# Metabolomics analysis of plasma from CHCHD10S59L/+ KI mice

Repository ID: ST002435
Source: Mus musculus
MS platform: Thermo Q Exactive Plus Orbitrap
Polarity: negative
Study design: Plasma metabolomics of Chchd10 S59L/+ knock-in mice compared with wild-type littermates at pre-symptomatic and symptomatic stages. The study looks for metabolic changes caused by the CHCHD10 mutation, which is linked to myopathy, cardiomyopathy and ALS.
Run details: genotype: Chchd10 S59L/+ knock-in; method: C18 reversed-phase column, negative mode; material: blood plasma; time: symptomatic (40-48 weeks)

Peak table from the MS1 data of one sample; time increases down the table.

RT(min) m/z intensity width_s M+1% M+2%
15.17 189.931 5.5e4 2 - -
15.18 401.310 6.7e4 8 - -
15.18 662.826 5.4e4 6 - -
15.18 130.965 1.1e5 5 - -
15.18 305.918 7.2e4 7 - -
15.18 518.887 5.8e4 10 - -
15.19 115.887 1.3e5 6 - -
15.19 112.953 6.8e4 6 - -
15.19 269.187 6.0e4 12 - -
15.19 774.811 6.3e4 6 - -
15.20 782.830 6.7e4 5 - -
15.20 130.965 1.0e5 5 - -
15.20 146.922 8.2e4 5 - -
15.21 789.852 7.6e4 7 - -
15.21 83.929 6.6e4 5 - -
15.22 360.975 6.2e4 5 - -
15.22 431.320 5.6e4 3 - -
15.22 114.989 2.5e5 24 - -
15.22 328.184 5.9e4 10 - -
15.22 307.195 5.5e4 10 - -
15.23 461.160 2.0e5 36 - -
15.23 337.206 6.3e4 5 - -
15.23 820.836 6.1e4 4 - -
15.23 147.029 9.2e4 7 - -
15.23 715.847 7.5e4 16 - -
15.23 665.122 6.1e4 8 - -
15.24 162.981 5.7e4 7 - -
15.24 509.334 5.4e4 6 - -
15.24 708.828 7.2e4 7 - -
15.24 725.877 6.3e4 11 - -
15.24 142.995 5.5e4 9 - -
15.24 536.885 6.7e4 5 - -
15.24 281.088 5.6e4 5 - -
15.25 351.185 1.2e5 24 - -
15.25 823.846 6.5e4 2 - -
15.25 459.379 5.9e4 8 - -
15.26 211.918 5.8e4 4 - -
15.26 781.830 5.6e4 1 - -
15.27 115.887 1.2e5 6 - -
15.27 115.954 1.1e5 5 - -
15.27 713.843 6.8e4 10 - -
15.27 174.926 6.2e4 4 - -
15.27 541.334 6.2e4 14 - -
15.28 114.989 2.3e5 5 - -
15.28 119.034 2.0e5 11 - -
15.28 608.806 7.4e4 4 - -
15.28 146.922 1.1e5 3 - -
15.28 112.953 6.5e4 7 - -
15.28 600.856 6.2e4 5 - -
15.28 530.867 8.2e4 26 - -
15.29 97.930 2.1e5 22 - -
15.30 653.877 6.3e4 2 - -
15.30 145.926 5.4e4 8 - -
15.30 857.610 5.3e4 3 - -
15.31 431.320 6.2e4 5 - -
15.31 409.311 5.4e4 2 - -
15.32 480.305 9.5e4 6 - -
15.32 863.566 5.7e4 3 - -
15.32 670.068 1.0e5 2 - -
15.32 859.627 7.9e4 1 - -
15.32 134.921 6.4e4 6 - -
15.32 466.874 5.5e4 9 - -
15.32 509.334 5.5e4 8 - -
15.33 857.611 5.8e4 2 - -
15.33 332.922 5.3e4 15 - -
15.34 570.847 7.1e4 5 - -
15.34 708.827 5.6e4 2 - -
15.35 327.180 2.0e5 36 - -
15.35 854.593 7.9e4 5 - -
15.35 666.842 5.8e4 6 - -
15.35 479.302 2.6e5 9 - -
15.35 114.989 2.1e5 5 - -
15.35 650.066 1.7e5 22 - -
15.35 341.180 1.0e5 12 - -
15.35 409.237 8.5e4 6 - -
15.35 806.587 6.2e4 12 - -
15.35 594.838 6.0e4 9 - -
15.36 97.930 2.0e5 9 - -
15.36 115.954 1.0e5 2 - -
15.36 684.863 7.5e4 4 - -
15.36 421.915 6.5e4 3 - -
15.36 455.143 6.4e4 14 - -
15.36 112.953 6.3e4 7 - -
15.36 403.896 5.8e4 12 - -
15.36 468.898 6.5e4 3 - -
15.36 567.907 5.9e4 3 - -
15.36 279.128 8.9e4 12 - -
15.36 146.922 7.7e4 3 - -
15.36 141.018 6.4e4 5 - -
15.36 823.846 5.5e4 1 - -
15.37 115.887 1.3e5 4 - -
15.37 782.832 6.2e4 7 - -
15.37 144.998 5.7e4 13 - -
15.37 529.147 1.7e5 18 - -
15.37 604.872 6.2e4 5 - -
15.38 327.191 1.2e5 20 - -
15.38 481.304 6.8e4 3 - -
15.38 431.281 6.1e4 3 - -
15.39 128.034 6.3e4 3 - -
15.40 504.274 8.4e4 11 - -
15.40 322.887 5.9e4 13 - -
15.40 844.608 6.1e4 12 - -
15.40 568.363 6.1e4 4 - -
15.40 523.130 5.9e4 11 - -
15.41 146.922 7.8e4 3 - -
15.41 387.115 9.7e4 9 - -
15.41 159.981 5.3e4 8 - -
15.42 130.983 1.6e5 6 - -
15.42 115.952 1.2e5 5 - -
15.42 212.911 9.0e4 2 - -
15.42 85.028 6.7e4 8 - -
15.42 829.580 6.5e4 5 - -
15.42 608.428 5.8e4 3 - -
15.42 147.029 5.6e4 7 - -
15.42 130.965 1.3e5 4 - -
15.42 113.016 8.1e4 10 - -
15.43 394.175 1.3e5 10 - -
15.43 823.847 7.6e4 2 - -
15.44 134.046 7.0e4 3 - -
15.44 702.879 5.7e4 5 - -
15.44 242.176 5.4e4 12 - -
15.44 858.623 1.2e5 37 - -
15.44 370.887 7.1e4 9 - -
15.44 466.875 5.4e4 3 - -
15.44 532.851 9.9e4 22 - -
15.44 353.180 8.6e4 11 - -
15.44 376.904 7.6e4 59 - -
15.44 674.844 7.1e4 14 - -
15.44 776.815 6.6e4 2 - -
15.44 400.910 6.4e4 15 - -
15.45 525.359 5.6e4 7 - -
15.45 863.566 5.5e4 7 - -
15.45 112.953 6.3e4 6 - -
15.46 114.989 2.2e5 15 - -
15.46 651.068 8.5e4 32 - -
15.46 397.227 6.6e4 9 - -
15.46 283.265 6.0e4 8 - -
15.46 360.975 5.4e4 9 - -
15.47 627.380 7.0e4 9 - -
15.47 292.987 5.3e4 7 - -
15.48 580.863 5.6e4 5 - -
15.48 613.364 5.5e4 4 - -
15.48 146.922 7.7e4 4 - -
15.49 115.887 1.3e5 5 - -
15.49 159.029 7.1e4 5 - -
15.49 568.363 6.8e4 4 - -
15.49 823.846 6.8e4 2 - -
15.49 130.965 1.0e5 4 - -
15.49 526.850 6.0e4 3 - -
15.49 99.008 5.8e4 2 - -
15.49 200.880 5.5e4 10 - -
15.50 101.023 2.1e5 39 - -
15.50 61.987 1.7e5 14 - -
15.50 161.947 1.4e5 81 - -
15.50 141.018 6.4e4 2 - -
15.50 666.842 5.7e4 2 - -
15.50 115.952 1.2e5 3 - -
15.51 468.897 5.7e4 6 - -
15.52 829.580 5.6e4 4 - -
15.52 118.991 5.4e4 5 - -
15.52 696.862 6.0e4 17 - -
15.52 782.831 5.8e4 6 - -
15.52 749.842 5.7e4 1 - -
15.52 308.908 5.3e4 9 - -
15.53 863.565 5.8e4 5 - -
15.53 307.195 5.7e4 13 - -
15.54 115.953 1.0e5 2 - -
15.54 597.135 7.9e4 7 - -
15.54 136.891 7.1e4 4 - -
15.54 134.921 5.9e4 20 - -
15.55 431.931 7.0e4 7 - -
15.55 363.241 5.7e4 4 - -
15.55 666.842 5.6e4 2 - -
15.55 823.845 7.9e4 2 - -
15.55 444.892 7.3e4 3 - -
15.55 827.565 6.6e4 3 - -
15.56 115.886 1.2e5 6 - -
15.56 112.953 6.9e4 7 - -
15.56 212.979 5.8e4 10 - -
15.56 774.810 5.5e4 3 - -
15.56 221.121 1.2e5 11 - -
15.56 117.018 5.3e4 2 - -
15.57 376.904 7.5e4 5 - -
15.57 851.823 5.4e4 2 - -
15.57 857.519 6.0e4 2 - -
15.58 600.839 8.2e4 11 - -
15.58 355.195 7.6e4 12 - -
15.58 526.850 7.0e4 6 - -
15.58 857.841 6.1e4 2 - -
15.58 696.862 5.6e4 3 - -
15.59 145.930 5.5e4 15 - -
15.59 774.810 7.0e4 6 - -
15.59 533.292 6.0e4 2 - -
15.59 285.940 5.8e4 5 - -
15.60 146.922 1.2e5 2 - -
15.60 332.922 6.7e4 10 - -
15.60 817.829 6.4e4 3 - -
15.60 658.891 5.9e4 16 - -
15.60 244.940 5.6e4 5 - -
15.61 827.565 5.7e4 3 - -
